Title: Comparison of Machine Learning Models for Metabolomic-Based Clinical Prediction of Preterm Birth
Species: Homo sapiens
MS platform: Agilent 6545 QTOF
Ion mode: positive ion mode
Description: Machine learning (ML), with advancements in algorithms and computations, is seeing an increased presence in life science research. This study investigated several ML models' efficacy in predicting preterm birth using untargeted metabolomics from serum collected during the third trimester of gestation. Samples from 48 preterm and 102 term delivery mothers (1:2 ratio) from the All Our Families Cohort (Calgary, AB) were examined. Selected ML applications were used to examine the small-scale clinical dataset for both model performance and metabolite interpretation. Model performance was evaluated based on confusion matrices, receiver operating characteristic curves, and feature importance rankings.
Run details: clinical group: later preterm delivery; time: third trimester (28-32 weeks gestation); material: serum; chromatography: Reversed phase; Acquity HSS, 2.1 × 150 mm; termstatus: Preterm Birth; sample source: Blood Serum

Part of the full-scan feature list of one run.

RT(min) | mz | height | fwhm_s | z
5.40 | 285.131 | 1.9e4 | 3 | 1
5.41 | 223.130 | 7.2e3 | 3 | 1
5.42 | 193.084 | 7.6e4 | 11 | 1
5.42 | 219.099 | 6.4e3 | 4 | 1
5.43 | 237.110 | 9.5e3 | 4 | 1
5.45 | 185.116 | 3.7e5 | 4 | 1
5.45 | 163.133 | 7.7e3 | 3 | 1
5.49 | 405.245 | 9.1e3 | 8 | -
5.49 | 191.068 | 6.9e3 | 4 | 1
5.51 | 313.162 | 6.0e4 | 3 | 1
5.51 | 273.169 | 5.9e3 | 3 | 1
5.51 | 211.094 | 5.6e3 | 3 | 1
5.53 | 255.121 | 1.4e5 | 3 | 1
5.59 | 241.068 | 7.6e3 | 4 | 1
5.59 | 257.137 | 2.7e5 | 6 | 1
5.61 | 285.167 | 8.8e3 | 3 | 1
5.61 | 449.271 | 8.0e3 | 8 | -
5.62 | 249.109 | 1.1e4 | 9 | 1
5.62 | 221.079 | 8.0e3 | 3 | 1
5.63 | 173.118 | 3.4e4 | 3 | 1
5.63 | 275.080 | 8.3e3 | 4 | 1
5.64 | 210.102 | 2.2e4 | 3 | 2
5.64 | 305.161 | 7.8e3 | 2 | 2
5.64 | 195.100 | 9.0e4 | 3 | 1
5.66 | 275.101 | 5.3e3 | 3 | 1
5.67 | 251.139 | 5.8e4 | 3 | 1
5.69 | 179.105 | 1.5e4 | 3 | 1
5.69 | 128.107 | 1.3e4 | 3 | 1
5.72 | 229.141 | 7.8e4 | 3 | 1
5.73 | 333.144 | 9.1e3 | 3 | 1
5.73 | 493.298 | 5.1e3 | 8 | 1
5.74 | 287.147 | 3.3e4 | 3 | 1
5.77 | 285.168 | 2.1e5 | 4 | 1
5.77 | 255.120 | 4.7e4 | 5 | 1
5.77 | 253.141 | 6.1e3 | 4 | 1
5.77 | 245.174 | 5.7e3 | 3 | 1
5.78 | 205.060 | 4.2e4 | 3 | 1
5.78 | 210.112 | 1.7e4 | 3 | 1
5.78 | 183.078 | 7.3e3 | 3 | 1
5.79 | 331.209 | 3.1e4 | 6 | 1
5.81 | 221.115 | 1.3e4 | 3 | 1
5.81 | 249.110 | 1.1e4 | 3 | 1
5.82 | 135.555 | 8.4e3 | 9 | -
5.84 | 99.080 | 5.4e3 | 7 | 1
5.85 | 305.162 | 2.5e5 | 3 | 2
5.85 | 210.103 | 2.0e5 | 4 | 2
5.85 | 465.201 | 6.8e4 | 4 | 1
5.85 | 434.160 | 1.9e4 | 3 | 1
5.85 | 218.088 | 1.0e4 | 4 | 2
5.85 | 191.128 | 7.3e3 | 4 | 1
5.85 | 188.000 | 6.3e3 | 7 | 1
5.85 | 292.070 | 6.0e3 | 4 | 1
5.85 | 337.094 | 5.9e3 | 3 | 1
5.85 | 213.110 | 5.4e4 | 5 | 1
5.85 | 173.118 | 4.9e4 | 4 | 1
5.85 | 275.081 | 3.3e4 | 6 | 1
5.85 | 482.190 | 1.1e4 | 3 | 1
5.85 | 247.086 | 7.3e3 | 4 | 1
5.85 | 405.206 | 6.5e3 | 3 | 1
5.89 | 131.002 | 5.4e3 | 9 | -
5.90 | 130.123 | 1.4e5 | 3 | 1
5.91 | 221.115 | 2.4e4 | 3 | 1
5.91 | 239.126 | 1.5e4 | 5 | 1
5.92 | 171.150 | 1.0e5 | 3 | 1
5.92 | 193.132 | 8.2e4 | 3 | 1
5.95 | 199.131 | 3.4e4 | 3 | 1
5.95 | 233.079 | 4.9e4 | 3 | 1
5.95 | 285.167 | 1.4e4 | 4 | 1
5.99 | 333.144 | 7.7e3 | 3 | 1
6.06 | 213.110 | 6.9e3 | 3 | 1
6.06 | 463.287 | 5.7e3 | 9 | -
6.08 | 199.131 | 2.7e5 | 4 | 1
6.09 | 269.136 | 2.1e5 | 4 | 1
6.09 | 229.144 | 2.2e4 | 3 | 1
6.12 | 239.089 | 5.2e3 | 4 | 1
6.14 | 507.313 | 5.7e3 | 8 | 1
6.16 | 204.100 | 4.9e3 | 3 | 1
6.17 | 213.110 | 9.3e3 | 4 | 1
6.22 | 233.115 | 5.1e3 | 5 | 1
6.27 | 221.115 | 1.1e4 | 4 | 1
6.28 | 205.131 | 8.5e3 | 4 | 1
6.29 | 269.136 | 3.9e4 | 3 | 1
6.29 | 144.139 | 2.6e4 | 3 | 1
6.32 | 267.120 | 1.3e4 | 4 | 1
6.43 | 285.131 | 6.0e3 | 4 | 1
6.43 | 252.124 | 3.1e4 | 3 | 1
6.44 | 180.103 | 1.5e5 | 3 | 1
6.44 | 134.097 | 1.3e4 | 3 | 1
6.44 | 389.250 | 9.0e3 | 6 | 1
6.44 | 122.097 | 5.9e3 | 4 | -
6.45 | 315.178 | 5.9e4 | 5 | 1
6.45 | 293.136 | 1.1e4 | 3 | 1
6.58 | 194.118 | 3.9e5 | 4 | 1
6.58 | 121.088 | 9.1e3 | 4 | -
6.58 | 237.146 | 8.6e3 | 8 | 1
6.59 | 148.112 | 3.5e4 | 3 | 1
6.61 | 224.128 | 4.3e4 | 3 | 1
6.61 | 233.115 | 1.6e4 | 4 | 1
6.62 | 283.152 | 1.1e5 | 4 | 1
6.63 | 255.157 | 1.3e4 | 5 | 1
6.68 | 241.178 | 1.3e4 | 3 | 1
6.70 | 327.177 | 7.2e3 | 11 | 1
6.74 | 295.151 | 9.3e3 | 5 | 1
6.74 | 263.162 | 7.8e3 | 3 | 1
6.79 | 237.110 | 5.9e3 | 8 | 1
6.80 | 144.138 | 2.0e4 | 3 | 1
6.84 | 269.136 | 7.8e3 | 3 | 1
6.85 | 311.183 | 1.5e4 | 3 | 1
6.92 | 235.131 | 1.9e5 | 6 | 1
6.92 | 195.138 | 1.1e4 | 6 | 1
6.92 | 230.175 | 5.6e3 | 5 | 1
6.92 | 141.554 | 8.6e3 | 4 | -
6.93 | 225.110 | 3.2e4 | 4 | 1
6.93 | 247.092 | 1.6e4 | 3 | 1
6.93 | 185.118 | 7.2e3 | 4 | 1
6.94 | 237.146 | 1.1e4 | 5 | 1
6.94 | 266.173 | 1.4e4 | 3 | 1
6.95 | 241.120 | 6.5e3 | 3 | 1
6.96 | 213.148 | 6.8e3 | 5 | 1
6.98 | 299.110 | 1.1e4 | 3 | 1
7.06 | 233.115 | 5.3e3 | 4 | 1
7.06 | 261.110 | 3.8e4 | 3 | 1
7.06 | 447.292 | 1.1e4 | 6 | 1
7.10 | 213.147 | 1.0e5 | 3 | 1
7.10 | 279.156 | 1.7e4 | 3 | 1
7.11 | 315.178 | 3.1e4 | 3 | 1
7.13 | 89.507 | 5.0e3 | 88 | -
7.17 | 205.120 | 5.7e3 | 4 | 1
7.18 | 177.583 | 1.7e4 | 4 | 2
7.19 | 297.168 | 1.9e6 | 4 | 1
7.19 | 257.175 | 1.6e5 | 3 | 1
7.19 | 275.186 | 1.5e5 | 3 | 1
7.19 | 593.327 | 5.3e4 | 2 | 1
7.19 | 571.345 | 4.2e4 | 3 | 1
7.19 | 319.149 | 2.9e4 | 3 | 1
7.19 | 587.310 | 1.2e4 | 2 | 1
7.19 | 294.159 | 9.2e3 | 3 | 2
7.19 | 313.134 | 8.6e3 | 4 | 1
7.19 | 157.070 | 7.0e3 | 4 | 2
7.26 | 201.148 | 1.1e4 | 3 | 1
7.27 | 238.133 | 7.2e3 | 3 | 2
7.27 | 149.570 | 6.0e3 | 4 | -
7.27 | 303.111 | 5.0e3 | 4 | 1
7.30 | 265.177 | 5.7e3 | 8 | -
7.35 | 207.136 | 8.8e4 | 3 | 1
7.36 | 261.111 | 1.3e6 | 4 | 1
7.36 | 163.075 | 1.9e4 | 4 | 1
7.36 | 239.128 | 1.9e4 | 4 | 1
7.37 | 395.204 | 7.7e4 | 4 | 1
7.37 | 323.080 | 5.4e3 | 3 | 1
7.39 | 274.274 | 1.5e4 | 3 | 1
7.40 | 227.126 | 1.4e5 | 3 | 1
7.43 | 303.112 | 3.1e4 | 5 | 1
7.44 | 238.133 | 1.2e5 | 4 | 2
7.44 | 241.141 | 4.5e4 | 4 | 1
7.44 | 521.263 | 4.3e4 | 3 | 1
7.44 | 490.222 | 1.8e4 | 3 | 1
7.44 | 538.253 | 7.1e3 | 3 | 1
7.44 | 320.101 | 5.1e3 | 4 | -
7.44 | 239.133 | 4.9e3 | 3 | -
7.44 | 347.209 | 1.4e5 | 3 | 2
7.44 | 201.149 | 2.1e4 | 4 | 1
7.44 | 246.119 | 1.1e4 | 4 | 2
7.44 | 219.159 | 6.9e3 | 3 | 1
7.44 | 188.000 | 6.6e3 | 6 | -
7.45 | 251.126 | 9.5e3 | 5 | 1
7.45 | 127.112 | 5.5e3 | 6 | -
7.46 | 149.570 | 1.8e4 | 8 | 1
7.50 | 293.136 | 6.5e3 | 4 | 1
7.51 | 237.147 | 2.1e4 | 3 | -
7.51 | 263.162 | 1.4e4 | 4 | 1
7.52 | 283.152 | 4.3e4 | 3 | 1
7.57 | 407.203 | 7.8e3 | 3 | 1
7.57 | 207.136 | 6.7e3 | 4 | -
7.59 | 259.094 | 1.3e4 | 4 | 1
7.59 | 158.154 | 4.9e3 | 3 | 1
7.61 | 192.139 | 6.1e4 | 3 | 1
7.61 | 214.121 | 5.1e4 | 3 | 1
7.66 | 286.143 | 1.7e4 | 3 | 1
7.67 | 505.334 | 9.5e3 | 6 | 1
7.70 | 355.209 | 6.2e4 | 4 | 1
7.72 | 279.156 | 1.2e4 | 4 | 1
7.72 | 228.196 | 5.5e3 | 8 | 1
7.73 | 250.178 | 6.2e4 | 9 | 1
7.74 | 259.094 | 3.8e4 | 3 | 1
7.75 | 311.183 | 7.2e4 | 3 | 1
7.75 | 208.134 | 1.1e4 | 3 | 1
7.76 | 451.229 | 4.9e3 | 3 | 1
7.80 | 255.168 | 2.2e4 | 3 | 1
7.81 | 263.161 | 7.2e3 | 7 | -
7.85 | 158.154 | 3.9e4 | 3 | 1
7.95 | 241.029 | 1.4e4 | 4 | 1
7.96 | 149.515 | 1.8e4 | 4 | -
7.96 | 170.028 | 1.3e4 | 4 | 2
7.96 | 178.014 | 6.5e3 | 4 | 2
7.96 | 238.021 | 5.2e3 | 3 | 2
7.96 | 258.534 | 5.2e3 | 3 | 2
7.97 | 224.074 | 1.2e4 | 3 | 1
7.99 | 407.204 | 1.0e5 | 4 | 1
7.99 | 277.141 | 5.5e3 | 7 | 1
